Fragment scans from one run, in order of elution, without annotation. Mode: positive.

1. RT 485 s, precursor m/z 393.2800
# m/z  Abund
95.073  8
119.045  6
121.071  7
126.053  32
126.061  10
149.101  12
151.154  7
155.076  7
155.094  6
176.076  6
178.100  6
178.812  11
194.112  10
214.083  9
220.136  6
223.096  8
241.099  11
241.128  16
262.924  19
268.249  9
268.261  36
269.271  12
282.870  7
290.051  6
290.247  43
295.112  15
312.106  6
312.242  10
335.189  20
335.300  100
335.336  6
336.299  16
336.313  27
353.180  13
362.218  7
375.213  9

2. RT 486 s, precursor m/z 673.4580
# m/z  Abund
117.091  49
161.128  26
167.084  31
230.105  25
280.135  33
281.135  32
294.160  29
302.177  89
306.104  46
337.093  46
386.775  36
395.237  27
396.245  68
407.138  47
431.216  57
440.155  37
451.206  26
484.252  31
507.725  31
512.279  37
515.253  30
519.194  27
522.267  48
524.062  57
534.233  25
548.962  33
551.503  46
560.770  25
568.246  100
574.339  25
587.100  31
630.408  52
634.302  29
645.149  26
646.337  29

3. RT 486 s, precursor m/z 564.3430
# m/z  Abund
123.043  41
164.938  22
173.096  22
187.002  19
213.089  19
222.080  24
289.238  37
309.107  31
309.177  54
310.142  19
353.135  54
357.015  22
362.201  62
371.220  19
377.211  26
387.766  27
390.221  75
395.142  20
411.209  53
429.706  100
430.044  21
486.734  79
519.263  21
523.264  38
523.307  64
536.233  19
536.262  20
536.278  42
556.794  20
564.338  39

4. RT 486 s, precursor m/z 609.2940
# m/z  Abund
133.089  18
139.051  13
205.121  9
265.109  10
265.126  10
289.083  10
337.179  12
368.201  15
397.186  12
415.038  11
419.148  8
422.893  9
455.269  12
504.282  10
537.248  8
546.790  9
548.236  9
560.726  9
573.318  12
575.374  31
580.277  14
580.798  23
592.346  16
609.298  100

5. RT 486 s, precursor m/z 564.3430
# m/z  Abund
113.057  30
124.091  47
136.064  34
205.086  30
207.078  42
208.076  36
224.227  42
240.207  47
245.211  41
262.167  34
265.112  38
269.099  37
299.048  34
315.135  30
337.676  34
365.677  66
402.211  36
407.126  29
436.757  33
441.104  38
443.085  38
446.460  100
450.162  31
464.345  31
467.135  36
488.225  34
493.282  29
494.802  34
501.839  33
516.248  51
519.171  33
524.307  44
529.191  36
529.244  79
536.267  42
555.770  38

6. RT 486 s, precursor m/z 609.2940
# m/z  Abund
89.061  12
133.080  12
206.112  13
220.105  28
243.180  16
247.095  12
255.064  13
262.136  40
272.172  12
279.180  12
295.112  16
301.256  25
414.130  17
416.159  14
417.134  20
422.118  22
428.136  13
439.378  11
449.128  13
449.247  12
454.125  30
468.223  12
499.790  62
523.248  17
537.277  24
541.372  28
546.913  14
556.312  58
556.361  12
568.174  14
574.433  15
580.299  13
600.023  13
609.292  100

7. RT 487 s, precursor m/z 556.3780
# m/z  Abund
113.098  20
115.074  46
115.081  23
117.091  100
118.101  32
189.132  27
192.110  35
199.147  25
207.117  20
211.119  39
220.180  25
225.963  27
228.188  25
239.111  20
245.120  25
275.174  25
277.060  20
301.069  23
303.043  29
305.089  27
311.164  22
330.261  20
358.201  23
358.272  28
370.750  26
373.203  32
387.168  23
392.028  20
431.125  35
437.228  33
447.732  28
470.257  20
474.745  25
478.182  25
511.311  43
539.277  20

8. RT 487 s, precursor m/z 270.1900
# m/z  Abund
69.072  54
79.057  21
82.071  22
93.070  19
93.989  19
96.093  27
124.094  17
125.021  16
130.067  19
132.066  19
133.031  20
138.085  26
142.997  15
157.090  62
173.103  16
185.119  97
185.134  52
186.117  33
198.143  26
198.923  19
199.140  42
200.030  18
200.141  41
212.153  16
213.157  41
214.155  25
226.067  28
227.062  17
227.176  37
237.081  30
242.194  21
252.169  28
253.013  26
253.154  16
255.202  17
270.188  100

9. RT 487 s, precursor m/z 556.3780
# m/z  Abund
99.081  31
115.078  100
115.083  30
117.092  94
144.065  17
147.104  13
153.097  14
155.107  14
175.139  34
189.059  14
233.185  52
252.071  15
254.076  14
261.041  13
299.053  13
329.118  13
364.959  15
383.175  17
400.207  17
402.695  17
408.343  13
409.122  15
414.693  33
435.817  13
453.458  15
466.137  18
474.082  15
482.334  17
496.359  24
506.720  15
512.267  30
514.326  15
528.788  15
535.291  25
539.151  16
547.301  25

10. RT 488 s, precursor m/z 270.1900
# m/z  Abund
79.052  13
79.056  12
80.056  13
105.074  11
119.118  14
141.053  12
143.085  11
148.082  14
158.107  12
159.121  12
173.092  16
174.094  12
184.128  21
185.126  100
187.114  14
187.229  14
191.089  14
195.035  11
197.119  20
198.129  23
208.117  14
214.153  12
215.157  13
215.171  19
216.090  11
223.151  11
224.138  18
225.034  11
226.072  15
226.124  11
227.156  15
227.176  15
240.063  18
241.190  18
249.951  14
252.174  34

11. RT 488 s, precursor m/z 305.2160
# m/z  Abund
69.074  25
79.058  51
81.066  24
91.049  28
95.053  33
103.059  29
107.082  26
107.087  59
109.072  33
109.095  62
119.085  40
130.072  25
135.127  84
136.121  26
137.129  28
137.135  25
147.123  25
149.138  42
164.102  27
173.102  44
173.140  35
177.127  33
178.124  27
185.135  100
186.032  42
187.146  28
192.144  25
202.949  33
203.137  25
215.146  28
227.148  28
265.154  31
287.258  32
296.184  29
301.899  29
305.213  72

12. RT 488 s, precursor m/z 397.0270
# m/z  Abund
121.025  3
125.976  3
129.073  5
131.032  3
142.934  4
145.077  6
145.097  5
150.033  6
160.082  4
173.019  100
173.027  28
174.026  19
203.142  3
206.164  17
208.013  96
208.026  13
209.015  3
209.027  4
210.786  4
218.200  4
235.187  3
239.997  4
240.102  3
251.137  4
254.210  4
263.077  4
265.152  4
268.034  4
295.052  6
298.142  4
315.244  7
339.159  4
349.118  4
356.162  6
357.190  4
380.107  4

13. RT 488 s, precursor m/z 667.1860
# m/z  Abund
115.961  12
133.086  14
187.123  29
189.058  47
203.106  18
229.037  13
265.114  100
266.115  23
301.226  20
344.078  13
350.174  17
354.309  22
363.187  20
363.448  13
393.210  20
421.149  17
425.218  24
448.675  14
453.119  27
471.176  15
493.149  36
521.727  32
530.188  15
557.096  22
562.192  24
582.156  17
587.847  15
615.410  15
615.734  14
637.331  20
649.351  13
659.807  37

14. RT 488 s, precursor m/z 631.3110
# m/z  Abund
149.023  87
179.076  93
225.135  38
236.159  33
237.125  33
237.164  36
244.184  46
267.089  46
329.139  41
334.125  44
348.918  34
361.177  41
426.158  44
438.730  33
456.298  51
457.496  46
479.697  52
487.765  36
495.738  49
505.236  33
542.572  41
566.845  34
568.262  33
570.226  39
573.794  51
595.281  36
602.305  97
613.415  100
613.979  33
615.319  34
622.331  54

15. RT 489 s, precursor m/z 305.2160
# m/z  Abund
84.966  34
91.055  24
91.064  44
95.086  33
99.052  100
105.035  37
105.072  68
109.070  22
109.101  24
119.084  41
121.101  22
121.106  35
123.046  40
123.117  46
124.116  23
128.968  27
129.066  25
134.105  23
135.120  76
149.129  42
159.122  65
161.124  60
161.131  87
166.066  22
188.999  28
191.153  72
200.152  24
201.136  29
203.148  33
205.069  76
205.114  24
205.169  36
213.170  36
214.186  50
217.201  39
305.214  35

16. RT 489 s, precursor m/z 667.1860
# m/z  Abund
100.109  29
133.088  26
166.124  50
171.077  26
177.107  46
186.923  27
189.134  26
250.031  100
263.069  29
277.078  36
298.104  39
323.124  63
341.144  29
342.942  25
365.679  39
367.096  31
414.123  30
421.151  48
424.117  30
453.101  33
459.976  100
481.269  39
505.259  36
523.927  26
575.129  69
585.034  26
586.532  30
627.375  25
631.268  26
645.377  25
649.399  33

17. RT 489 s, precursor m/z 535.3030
# m/z  Abund
58.063  25
107.088  28
150.047  35
198.144  27
231.100  54
247.115  43
255.150  58
258.277  26
262.122  25
283.164  33
283.205  44
290.178  68
294.997  33
311.189  26
311.215  26
325.159  27
340.133  26
344.038  32
361.164  37
408.137  30
434.452  36
435.193  100
436.335  26
454.232  41
460.894  30
461.266  35
475.319  28
490.084  46
495.173  26
495.279  52
496.280  41
500.270  31
518.358  28
528.290  37

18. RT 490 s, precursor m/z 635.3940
# m/z  Abund
91.053  27
149.028  26
213.165  45
253.224  31
277.225  25
282.188  24
283.187  25
310.175  24
322.200  35
322.220  100
378.239  21
393.297  54
403.208  23
409.238  39
409.264  23
421.285  28
422.121  26
423.261  74
424.271  70
471.178  22
477.294  25
477.314  34
478.187  25
478.286  26
484.292  36
494.331  70
523.336  37
589.365  50
591.391  26
594.987  25
604.366  21
604.709  21
608.419  42
618.411  73
618.441  44
627.490  41

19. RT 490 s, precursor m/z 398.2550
# m/z  Abund
68.049  6
93.073  6
100.074  9
100.081  6
107.096  10
110.066  10
111.043  34
111.056  9
112.052  5
123.066  5
126.056  5
128.065  22
128.073  50
129.077  13
135.111  10
153.124  10
153.145  7
171.138  11
182.152  40
207.140  8
210.034  5
210.150  100
211.153  24
215.007  6
219.095  6
252.080  6
253.126  8
280.187  11
281.133  13
281.176  11
296.160  8
307.156  6
327.141  58
327.157  13
331.235  7
371.255  12

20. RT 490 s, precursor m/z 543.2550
# m/z  Abund
89.060  70
89.066  38
105.070  48
115.110  35
133.093  38
147.102  37
166.090  38
207.071  38
211.177  38
230.121  40
233.979  38
263.206  37
265.111  67
269.041  33
291.119  51
295.099  38
319.135  33
343.127  43
355.015  33
378.311  38
379.129  41
405.352  51
406.240  40
415.235  38
442.222  38
450.066  64
456.885  44
459.237  40
463.210  33
486.038  38
498.242  41
498.726  52
514.261  44
516.003  46
525.312  33
534.272  100

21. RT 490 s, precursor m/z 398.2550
# m/z  Abund
100.074  7
100.081  8
100.113  10
111.047  29
128.070  27
129.075  4
152.143  6
153.101  3
153.122  4
153.134  8
167.092  8
171.148  8
181.083  3
182.148  8
182.161  14
183.156  6
205.093  4
208.103  6
210.151  100
211.151  5
223.005  4
229.988  3
247.156  4
251.136  10
252.236  5
270.252  9
280.190  7
281.191  4
296.186  7
309.148  3
322.196  3
327.137  17
327.149  10
357.249  7
358.222  4
366.234  3

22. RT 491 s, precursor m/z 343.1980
# m/z  Abund
59.990  15
81.071  18
93.076  32
95.011  16
107.091  18
118.085  18
123.079  41
123.115  18
131.017  20
135.122  17
137.092  16
144.005  17
146.099  16
156.092  17
159.080  18
163.111  75
172.118  20
174.105  21
175.040  17
191.083  22
191.108  100
199.237  17
201.102  18
201.118  18
207.103  22
211.142  34
220.121  18
220.166  17
221.132  17
224.005  22
227.186  20
241.153  30
241.179  33
261.120  18
281.196  21
301.163  36

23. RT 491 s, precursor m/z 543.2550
# m/z  Abund
131.067  47
168.090  41
180.179  57
196.099  65
202.130  100
208.117  53
241.198  57
261.123  43
277.170  51
280.077  49
285.175  53
330.166  49
333.247  55
338.185  61
343.136  45
345.308  41
353.279  84
369.395  41
375.188  65
375.226  43
391.336  65
399.184  47
399.203  47
403.136  45
405.359  98
418.265  43
425.081  51
473.487  67
484.202  75
494.727  45
499.055  47
502.180  43
514.237  41
514.287  73
514.760  45
525.318  45

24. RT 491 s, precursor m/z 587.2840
# m/z  Abund
129.068  37
133.088  38
138.093  51
149.024  43
157.045  40
195.006  48
195.138  37
199.108  46
207.058  57
207.072  74
208.076  58
239.157  37
245.181  40
283.128  52
304.209  43
319.220  38
335.273  65
418.948  45
423.205  49
426.352  40
442.207  42
464.938  43
505.296  37
509.891  40
514.193  37
525.206  46
537.844  45
541.435  43
547.123  40
554.759  51
558.267  57
562.287  37
565.818  100
570.280  46
570.317  51
570.829  85

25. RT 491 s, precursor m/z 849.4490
# m/z  Abund
187.096  3
260.031  3
264.055  4
282.117  4
283.163  3
367.219  5
459.285  3
478.262  3
479.309  3
484.765  5
491.176  4
495.273  3
536.171  3
547.206  3
567.505  3
583.379  3
584.025  3
625.127  3
625.214  3
640.794  4
687.370  3
692.308  3
693.081  3
712.182  3
727.414  3
729.429  3
753.258  3
767.424  4
771.021  3
801.470  3
803.980  4
809.920  3
830.455  4
838.058  3
839.922  3
849.448  100

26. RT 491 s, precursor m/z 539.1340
# m/z  Abund
149.027  6
165.035  9
175.076  6
203.108  6
207.067  15
229.046  7
257.078  6
265.110  100
266.110  12
272.095  6
277.133  6
323.227  7
331.669  8
336.177  7
337.145  8
361.178  7
394.011  7
401.778  6
408.809  11
414.139  11
435.092  8
435.264  7
440.287  7
442.333  6
452.083  7
453.112  10
453.127  7
471.149  10
471.165  19
472.166  14
488.223  11
499.277  13
500.217  7
510.168  7
521.281  7
524.246  7

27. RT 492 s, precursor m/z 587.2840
# m/z  Abund
93.062  22
107.960  13
183.041  14
207.063  36
208.811  15
247.105  21
259.125  44
285.105  21
292.043  21
298.177  14
323.142  14
325.155  17
355.086  19
356.360  21
363.154  15
380.093  15
388.106  17
403.222  28
413.098  15
453.098  13
454.666  17
461.001  13
491.243  17
498.767  100
501.291  17
502.128  15
506.298  18
521.672  16
549.391  15
557.291  13
558.783  24
571.321  17
576.817  13
578.813  19
579.298  13

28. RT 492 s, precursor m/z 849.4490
# m/z  Abund
117.095  5
203.082  3
206.115  2
239.125  2
351.184  2
396.194  3
487.895  3
509.080  3
571.342  4
577.919  3
607.516  2
609.232  8
638.870  5
651.424  4
662.328  3
688.925  3
696.908  3
720.414  3
721.372  3
745.317  3
749.987  4
767.601  3
770.725  3
782.370  5
783.372  3
791.200  2
791.950  3
804.221  4
814.421  7
815.934  2
826.295  3
831.873  2
832.603  6
832.925  4
844.578  3
849.444  100

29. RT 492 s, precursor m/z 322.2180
# m/z  Abund
95.056  77
95.076  44
123.083  39
129.071  44
133.069  33
155.108  28
163.075  30
164.878  30
168.067  41
178.084  55
181.039  30
186.115  36
187.080  37
193.114  33
195.068  31
196.117  41
205.195  36
206.140  30
207.063  31
207.080  31
209.071  28
221.039  31
225.019  30
225.125  37
227.089  52
233.139  33
240.832  30
250.130  75
265.013  33
278.164  31
281.142  66
281.171  70
282.184  100
287.866  52
293.107  31
305.177  30

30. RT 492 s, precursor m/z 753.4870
# m/z  Abund
85.069  34
135.112  32
167.074  32
264.211  32
265.102  37
273.118  27
276.148  59
280.988  27
289.160  34
341.115  28
353.057  27
401.247  32
434.094  46
450.214  34
453.111  38
469.279  28
475.168  27
505.763  27
523.185  28
538.875  27
539.141  41
548.833  27
603.376  49
609.281  32
613.617  30
644.994  27
650.352  73
661.278  46
697.368  27
709.298  100
710.660  58
731.920  32

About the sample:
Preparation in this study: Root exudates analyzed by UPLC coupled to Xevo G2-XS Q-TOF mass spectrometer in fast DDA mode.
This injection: run type: pooled QC
Data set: CoverCrop RootExudates LCMS/MS DDA
Tags: cover crops
